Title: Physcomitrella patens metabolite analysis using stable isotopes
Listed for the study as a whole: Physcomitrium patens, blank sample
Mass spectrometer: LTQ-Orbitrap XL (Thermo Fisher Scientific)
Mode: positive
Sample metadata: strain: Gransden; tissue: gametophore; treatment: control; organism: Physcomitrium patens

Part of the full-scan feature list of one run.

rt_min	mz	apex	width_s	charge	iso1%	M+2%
18.45	756.282	2.0e5	24	1	32	19
18.47	393.176	4.7e5	11	1	18	-
18.47	420.150	2.8e5	12	1	19	-
18.47	387.201	1.9e5	10	1	23	-
18.47	456.244	1.9e5	10	1	17	-
18.47	821.365	1.8e5	8	1	36	-
18.47	145.122	1.7e5	11	-	-	-
18.47	800.319	1.4e5	10	1	41	-
18.47	367.102	1.4e5	12	-	-	-
18.50	337.092	7.2e5	16	1	15	-
18.50	594.230	6.8e5	19	1	28	4
18.50	762.246	5.0e5	10	1	33	8
18.50	428.213	4.9e5	10	1	22	-
18.50	319.081	4.7e5	16	1	16	-
18.50	621.166	3.0e5	8	1	24	-
18.50	726.281	2.7e5	8	1	40	-
18.50	233.081	2.1e5	16	1	12	-
18.50	572.700	1.7e5	16	2	50	-
18.50	301.071	1.5e5	16	-	-	-
18.50	468.059	1.4e5	16	1	15	-
18.50	603.156	1.4e5	11	-	-	-
18.50	215.070	1.3e5	16	-	-	-
18.53	387.129	3.8e5	11	1	19	-
18.53	400.181	2.9e5	10	1	15	-
18.53	662.198	2.8e5	8	1	22	-
18.53	404.155	2.4e5	13	1	19	-
18.56	464.167	4.1e5	10	1	25	-
18.56	369.118	1.8e5	11	1	15	-
18.58	477.190	5.2e5	14	1	19	18
18.58	332.134	1.3e5	10	-	-	-
18.61	478.182	2.9e5	15	1	33	7
18.61	371.302	2.8e5	8	-	-	-
18.61	391.198	1.6e5	8	-	-	-
18.64	411.747	3.3e5	10	2	45	-
18.64	363.707	2.1e5	8	-	-	-
18.64	822.486	1.8e5	8	1	51	-
18.64	389.734	1.6e5	8	2	51	-
18.64	206.679	1.5e5	5	-	-	-
18.64	206.636	1.4e5	6	-	-	-
18.66	784.413	6.9e5	10	1	38	10
18.66	130.065	5.1e5	10	-	-	-
18.66	165.055	4.6e5	11	1	7	-
18.66	224.176	3.6e5	10	1	12	-
18.66	738.408	3.4e5	6	1	44	-
18.66	245.186	3.3e5	10	1	13	-
18.66	423.143	3.3e5	10	1	16	-
18.66	327.107	3.1e5	10	-	-	-
18.66	532.758	2.7e5	6	2	71	-
18.66	309.097	2.5e5	11	1	14	-
18.66	448.284	2.1e5	10	1	22	30
18.66	126.103	2.0e5	6	-	-	-
18.66	555.760	1.8e5	8	2	73	-
18.66	207.162	1.7e5	13	-	-	-
18.66	365.723	1.5e5	6	-	-	-
18.66	147.044	1.5e5	13	-	-	-
18.66	353.234	1.4e5	10	-	-	-
18.66	283.155	1.3e5	6	-	-	-
18.69	772.286	7.2e5	26	1	44	8
18.69	534.212	6.1e5	13	1	22	-
18.69	235.180	5.7e5	27	-	-	-
18.69	578.227	4.3e5	10	1	23	-
18.69	549.697	3.4e5	8	2	54	-
18.69	391.721	2.8e5	8	2	61	-
18.69	410.242	2.7e5	6	2	50	-
18.69	406.708	2.6e5	8	2	62	-
18.69	393.636	2.6e5	30	-	-	-
18.69	207.657	2.4e5	10	-	-	-
18.69	206.667	2.2e5	10	3	23	-
18.69	812.408	1.4e5	8	-	-	-
18.69	206.644	1.4e5	10	2	43	-
18.69	411.729	1.4e5	10	2	60	-
18.72	541.699	4.9e5	7	2	53	-
18.72	459.191	1.9e5	8	-	-	-
18.74	756.292	8.1e5	8	1	38	8
18.74	564.702	4.0e5	8	2	39	-
18.74	572.201	1.9e5	19	-	-	-
18.74	262.119	1.8e5	8	-	-	-
18.74	388.160	1.8e5	10	1	18	-
18.74	346.641	1.5e5	8	2	31	-
18.77	155.154	5.4e5	7	-	-	-
18.77	191.070	5.1e5	10	1	11	-
18.77	371.134	1.8e5	11	-	-	-
18.80	401.108	4.4e5	11	1	18	-
18.80	295.165	3.2e5	8	-	-	-
18.80	418.135	3.2e5	10	1	18	-
18.80	332.218	3.0e5	8	1	17	-
18.80	310.092	2.2e5	13	1	13	-
18.80	348.148	1.4e5	11	-	-	-
18.80	213.647	1.3e5	7	-	-	-
18.83	425.202	4.9e5	15	-	-	-
18.83	428.213	1.7e5	13	-	-	-
18.83	488.203	1.5e5	8	1	27	-
18.85	446.156	5.0e5	11	1	22	-
18.85	377.641	3.8e5	10	2	31	-
18.85	393.176	2.1e5	15	1	15	-
18.88	424.172	4.1e5	10	1	22	-
18.88	283.102	1.4e5	8	-	-	-
18.90	345.278	3.5e5	8	1	20	37
18.90	372.297	3.2e5	8	-	-	-
18.90	155.157	2.7e5	9	1	15	29
